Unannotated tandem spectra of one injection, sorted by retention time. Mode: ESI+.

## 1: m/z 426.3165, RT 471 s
strong (>30%): 426.322
medium (5-30%): 162.949 262.254 417.318
weak (<5%): 264.265

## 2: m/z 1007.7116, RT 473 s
strong (>30%): 813.682
medium (5-30%): 184.073 1007.705
weak (<5%): 811.074 947.633 947.665

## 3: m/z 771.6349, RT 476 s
strong (>30%): 630.619 771.626
medium (5-30%): 184.075 264.266 612.615 630.649 753.631
weak (<5%): 236.239 262.263 612.597

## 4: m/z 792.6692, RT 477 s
strong (>30%): 792.669
medium (5-30%): 184.075 264.268 612.602
weak (<5%): 282.277 495.372 614.635 630.606 733.525 734.548

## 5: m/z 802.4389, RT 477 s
strong (>30%): 184.074
medium (5-30%): 125.001 185.076 783.669
weak (<5%): 86.099 784.675 799.149 800.153

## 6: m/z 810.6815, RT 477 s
strong (>30%): 184.074 630.619 792.667
medium (5-30%): 264.269 612.607 616.564 627.590 648.630 751.580 808.018

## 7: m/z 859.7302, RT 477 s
strong (>30%): 184.073 801.680 859.723
weak (<5%): 783.679 841.723

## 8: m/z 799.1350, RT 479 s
strong (>30%): 217.017 411.042
medium (5-30%): 184.078 251.249 587.041 605.073 618.611 799.144

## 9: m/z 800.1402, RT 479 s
strong (>30%): 184.074 217.018
medium (5-30%): 619.614

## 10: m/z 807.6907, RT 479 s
strong (>30%): 807.688
medium (5-30%): 624.623 748.619
weak (<5%): 184.074 359.251 387.292 388.293 421.320 624.566 748.486

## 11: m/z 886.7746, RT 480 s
strong (>30%): 827.592 886.771
medium (5-30%): 86.097 184.074 198.091 703.597
weak (<5%): 681.616 815.698 828.698 856.682

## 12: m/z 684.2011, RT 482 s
strong (>30%): 429.088 684.201
medium (5-30%): 221.083 341.017 355.070
weak (<5%): 147.066 207.032 266.999 281.051 400.986

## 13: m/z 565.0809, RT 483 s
strong (>30%): 195.035 371.054
medium (5-30%): 310.991 329.008 565.083
weak (<5%): 116.967 159.015 268.949 268.958 353.042

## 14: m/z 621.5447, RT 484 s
strong (>30%): 339.290 603.533 603.587 621.541
medium (5-30%): 262.255 263.255 264.269 529.507 585.578 602.598

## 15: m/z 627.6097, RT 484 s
strong (>30%): 339.296 592.530 627.603
medium (5-30%): 327.291 341.306 345.284 345.298 625.582 625.610
weak (<5%): 289.267

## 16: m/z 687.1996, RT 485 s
strong (>30%): 687.201
medium (5-30%): 342.011 344.017 355.065 430.087 430.101 431.090 432.084
weak (<5%): 356.073 429.084

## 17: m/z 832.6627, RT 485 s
strong (>30%): 832.669
medium (5-30%): 184.072 649.514 773.504
weak (<5%): 361.272 627.530 669.680 670.663 691.610 830.054

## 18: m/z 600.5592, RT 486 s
strong (>30%): 313.267 327.288 565.520
medium (5-30%): 264.263 600.556
weak (<5%): 109.104 299.261 341.307 369.356

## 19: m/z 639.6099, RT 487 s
strong (>30%): 340.292 604.537
medium (5-30%): 339.289 341.305 342.307 622.548
weak (<5%): 337.274 338.275

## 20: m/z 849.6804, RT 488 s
strong (>30%): 849.675
medium (5-30%): 666.613 790.605
weak (<5%): 184.073 626.620 644.604

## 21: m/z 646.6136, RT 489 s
strong (>30%): 264.268 628.598 646.613
medium (5-30%): 250.259 262.251 282.277 610.588
weak (<5%): 252.272 280.264 598.586

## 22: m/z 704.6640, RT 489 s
strong (>30%): 184.069 704.668
medium (5-30%): 59.062
weak (<5%): 184.079

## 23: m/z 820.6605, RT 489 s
strong (>30%): 184.073 820.662
medium (5-30%): 125.000 186.076 762.582 815.694
weak (<5%): 185.077 614.612 761.628 797.674

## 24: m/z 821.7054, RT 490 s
strong (>30%): 821.705
medium (5-30%): 638.642 762.626
weak (<5%): 184.071 608.601 632.626 638.594

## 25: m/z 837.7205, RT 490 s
strong (>30%): 654.614 778.606
weak (<5%): 835.030

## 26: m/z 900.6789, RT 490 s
strong (>30%): 654.613 900.675
medium (5-30%): 778.604 837.681 841.597
weak (<5%): 86.098 184.071 717.610 717.632 829.717

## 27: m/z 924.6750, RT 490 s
strong (>30%): 924.679
medium (5-30%): 827.680 865.597 865.625 902.704
weak (<5%): 184.073 719.623 827.717 864.625

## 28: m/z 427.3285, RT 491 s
strong (>30%): 162.946 418.327 427.328
medium (5-30%): 222.022 264.268

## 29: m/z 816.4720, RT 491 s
strong (>30%): 184.073
medium (5-30%): 185.076
weak (<5%): 125.001 797.693 798.689 814.102

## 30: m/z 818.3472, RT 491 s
strong (>30%): 184.073
medium (5-30%): 124.999 185.076 186.078 799.716 816.700

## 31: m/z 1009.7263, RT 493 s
strong (>30%): 815.696
medium (5-30%): 184.073 1009.726

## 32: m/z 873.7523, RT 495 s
strong (>30%): 815.697
medium (5-30%): 184.073
weak (<5%): 814.578

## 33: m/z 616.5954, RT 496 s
strong (>30%): 250.252 616.601
medium (5-30%): 268.264 598.588
weak (<5%): 236.237 238.252 262.255 264.268 586.585 614.644

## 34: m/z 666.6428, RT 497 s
strong (>30%): 666.643
medium (5-30%): 59.064 630.615 631.562 648.627
weak (<5%): 282.283 337.270 369.328 369.353 648.602

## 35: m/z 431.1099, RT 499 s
strong (>30%): 195.036 237.082
medium (5-30%): 116.968 431.116
weak (<5%): 134.980 152.987

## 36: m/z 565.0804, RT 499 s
strong (>30%): 371.055
medium (5-30%): 195.036 329.006 565.081
weak (<5%): 116.969 268.947 310.996 353.047

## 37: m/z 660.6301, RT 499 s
strong (>30%): 642.615 660.624
medium (5-30%): 250.260 262.254 264.268 278.286 296.306 630.610
weak (<5%): 624.587

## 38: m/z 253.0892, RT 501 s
strong (>30%): 59.065 116.969 195.036
medium (5-30%): 134.979 253.089
weak (<5%): 59.087 88.939 114.954 152.990

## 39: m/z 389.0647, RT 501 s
strong (>30%): 116.969 195.036
medium (5-30%): 371.054 389.063
weak (<5%): 134.980 152.989

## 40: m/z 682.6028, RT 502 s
strong (>30%): 682.603
medium (5-30%): 682.531 682.672
weak (<5%): 682.397

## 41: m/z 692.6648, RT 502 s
strong (>30%): 692.666
medium (5-30%): 59.065
weak (<5%): 59.084 674.648

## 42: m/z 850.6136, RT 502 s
strong (>30%): 656.594 834.675
medium (5-30%): 184.072 791.588
weak (<5%): 217.020 492.374 655.638 667.601 832.053

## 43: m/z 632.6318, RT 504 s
strong (>30%): 632.623
medium (5-30%): 253.270 264.268 265.270 614.611
weak (<5%): 252.269 266.278 282.280 283.302 602.597

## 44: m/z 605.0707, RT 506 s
strong (>30%): 217.018 264.268 411.048
medium (5-30%): 250.252 252.267 282.282 574.599 586.597
weak (<5%): 265.276 587.614

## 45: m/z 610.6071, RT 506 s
strong (>30%): 592.598 610.613
medium (5-30%): 256.269 354.372 508.340 592.622
weak (<5%): 238.251 339.291 415.204 593.478

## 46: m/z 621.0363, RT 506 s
strong (>30%): 427.010 621.038
medium (5-30%): 324.905 427.038 603.024
weak (<5%): 146.872 232.983

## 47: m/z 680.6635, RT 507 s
strong (>30%): 680.665
medium (5-30%): 59.064 381.300 383.315 463.381 491.406 670.608
weak (<5%): 493.425 519.437 604.593

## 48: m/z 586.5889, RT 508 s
strong (>30%): 264.267 586.588
medium (5-30%): 236.236 250.253 369.344
weak (<5%): 121.096 264.291 340.358

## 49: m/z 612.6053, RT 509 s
strong (>30%): 264.268 612.603
medium (5-30%): 313.276 577.512
weak (<5%): 339.315

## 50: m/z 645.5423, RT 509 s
strong (>30%): 645.537
weak (<5%): 643.465 643.527

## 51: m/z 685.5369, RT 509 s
strong (>30%): 685.532
medium (5-30%): 383.308
weak (<5%): 356.059 429.082

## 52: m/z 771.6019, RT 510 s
strong (>30%): 771.605
medium (5-30%): 706.473
weak (<5%): 184.073 184.094 515.360 754.537

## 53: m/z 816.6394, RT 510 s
strong (>30%): 184.073 195.035
medium (5-30%): 116.967 185.074
weak (<5%): 604.597 654.652

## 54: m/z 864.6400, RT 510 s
strong (>30%): 670.607
medium (5-30%): 217.018 864.638
weak (<5%): 670.656 805.620 838.674

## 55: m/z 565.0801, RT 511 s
strong (>30%): 195.036 371.053
medium (5-30%): 310.994 329.006 565.083
weak (<5%): 116.970 268.949 353.043

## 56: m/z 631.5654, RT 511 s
strong (>30%): 262.254 263.256 264.267 265.271 613.611 631.562
medium (5-30%): 280.265 281.269 283.278 601.620

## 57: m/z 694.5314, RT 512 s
strong (>30%): 579.532 694.537
weak (<5%): 184.072 577.693

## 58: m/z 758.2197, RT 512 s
strong (>30%): 758.220
medium (5-30%): 281.050 341.017 355.068 415.036 429.089 503.105
weak (<5%): 147.066 221.084 326.964

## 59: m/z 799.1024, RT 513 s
strong (>30%): 217.018 411.045
medium (5-30%): 587.057 605.072 781.068 799.106
weak (<5%): 281.046 393.038 503.096 605.025

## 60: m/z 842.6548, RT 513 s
strong (>30%): 195.036 842.657
medium (5-30%): 116.968 630.613
weak (<5%): 184.075

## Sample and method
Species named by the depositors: Homo sapiens/Rattus norvegicus
Method: QTOF positive mode
Data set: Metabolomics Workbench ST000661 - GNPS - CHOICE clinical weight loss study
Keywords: Metabolomics Workbench, ST000661, MS analysis
